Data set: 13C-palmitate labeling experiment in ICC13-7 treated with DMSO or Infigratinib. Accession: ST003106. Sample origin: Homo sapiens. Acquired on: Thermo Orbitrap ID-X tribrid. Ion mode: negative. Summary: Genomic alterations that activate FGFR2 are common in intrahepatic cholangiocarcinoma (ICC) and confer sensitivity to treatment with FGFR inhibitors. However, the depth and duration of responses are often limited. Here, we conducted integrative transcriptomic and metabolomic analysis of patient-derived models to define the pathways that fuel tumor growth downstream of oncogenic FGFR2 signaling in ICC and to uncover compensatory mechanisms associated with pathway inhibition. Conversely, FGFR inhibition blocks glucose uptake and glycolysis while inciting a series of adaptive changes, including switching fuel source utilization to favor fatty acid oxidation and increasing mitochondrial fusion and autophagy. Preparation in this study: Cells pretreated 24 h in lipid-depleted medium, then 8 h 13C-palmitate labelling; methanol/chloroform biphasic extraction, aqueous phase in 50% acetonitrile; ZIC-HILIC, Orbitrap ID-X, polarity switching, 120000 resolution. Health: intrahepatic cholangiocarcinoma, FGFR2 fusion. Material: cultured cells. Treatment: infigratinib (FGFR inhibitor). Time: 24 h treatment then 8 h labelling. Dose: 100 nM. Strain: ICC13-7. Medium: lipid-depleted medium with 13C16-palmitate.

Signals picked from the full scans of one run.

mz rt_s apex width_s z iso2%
372.878 1356 1.8e5 37 - -
166.959 1356 1.7e5 10 - -
388.852 1356 1.3e5 12 - -
516.798 1356 1.2e5 22 - -
538.780 1356 1.1e5 30 - -
472.808 1356 8.8e4 22 - -
312.876 1356 8.6e4 39 - -
184.929 1356 8.5e4 19 - -
116.960 1357 3.7e5 5 1 18
160.949 1357 2.2e5 10 - -
116.960 1359 1.6e6 8 1 4
138.942 1359 1.2e6 8 1 6
160.949 1359 1.1e6 8 - -
432.816 1359 3.3e5 27 1 14
206.911 1359 2.4e5 40 - -
371.847 1359 9.2e4 22 - -
122.968 1359 1.7e6 5 - -
182.931 1361 1.3e6 19 - -
76.970 1361 6.2e5 25 - -
366.844 1361 2.2e5 32 - -
134.973 1361 1.1e5 14 - -
100.002 1361 9.8e4 10 1 -
410.834 1361 9.4e4 28 - -
200.942 1361 8.7e4 36 - -
122.967 1362 1.3e6 8 - -
138.941 1362 1.3e6 5 - -
160.949 1362 1.2e6 7 1 7
144.975 1362 3.4e5 8 - -
188.939 1362 2.0e5 10 - -
94.981 1364 1.5e6 10 - -
182.931 1364 1.3e6 8 - -
326.851 1364 5.1e5 30 1 13
388.852 1364 1.3e5 20 - -
448.790 1364 1.2e5 28 - -
122.967 1364 1.4e6 5 - -
138.942 1366 1.2e6 8 - -
260.880 1366 6.7e5 33 1 13
116.960 1367 5.0e5 5 1 25
138.942 1367 3.6e5 5 - -
175.043 1367 2.7e5 13 - -
162.960 1369 1.4e6 10 - -
220.887 1369 1.4e6 28 - -
304.870 1369 2.5e5 36 - -
320.843 1369 1.1e5 31 - -
276.854 1369 1.1e5 34 - -
140.978 1369 9.9e4 13 - -
122.967 1369 7.4e5 5 - -
138.942 1369 3.7e5 5 - -
160.950 1369 3.7e5 5 1 19
162.960 1369 1.9e5 5 - -
182.931 1371 1.3e6 14 1 -
160.949 1371 1.1e6 5 1 6
166.957 1371 1.1e6 6 - -
122.967 1371 8.9e5 8 - -
222.885 1371 1.9e5 39 - -
342.825 1371 1.4e5 31 - -
282.888 1371 8.8e4 36 - -
138.942 1372 1.3e6 5 - -
144.975 1372 1.2e6 8 - -
116.959 1372 7.3e5 5 - -
178.934 1372 4.3e5 9 - -
175.043 1372 2.9e5 5 - -
160.949 1374 1.2e6 8 1 6
166.957 1374 1.1e6 3 - -
122.968 1374 8.3e5 8 1 -
72.970 1374 3.2e5 18 - -
198.905 1374 2.9e5 34 - -
236.861 1374 1.5e5 36 - -
154.915 1374 1.4e5 5 - -
90.971 1374 9.8e4 20 - -
122.967 1375 5.3e5 10 1 -
116.960 1375 4.9e5 5 - -
160.950 1375 3.2e5 7 1 21
162.960 1375 1.4e5 5 - -
138.942 1376 1.0e6 8 - -
122.968 1376 7.6e5 10 1 -
178.934 1376 3.8e5 8 - -
154.915 1376 1.4e5 13 - -
160.949 1377 9.8e5 5 1 6
162.960 1377 9.0e5 13 - -
122.967 1377 7.1e5 10 1 -
138.942 1377 4.0e5 8 - -
100.986 1377 3.2e5 5 1 -
188.939 1379 9.2e5 15 - -
212.075 1379 7.3e5 19 - -
76.970 1379 6.8e5 16 - -
178.934 1379 3.2e5 17 - -
138.941 1380 9.9e5 8 - -
175.043 1380 3.7e5 11 - -
160.949 1380 3.4e5 5 1 17
156.943 1380 8.3e4 26 - -
94.981 1382 1.6e6 16 - -
94.981 1382 1.5e6 13 - -
144.975 1382 8.3e5 8 - -
78.959 1382 1.3e5 28 - -
160.949 1382 8.8e5 8 1 -
122.968 1382 5.7e5 5 - -
182.931 1384 1.0e6 9 - -
138.942 1387 7.8e5 5 - -
122.967 1387 4.8e5 13 1 1
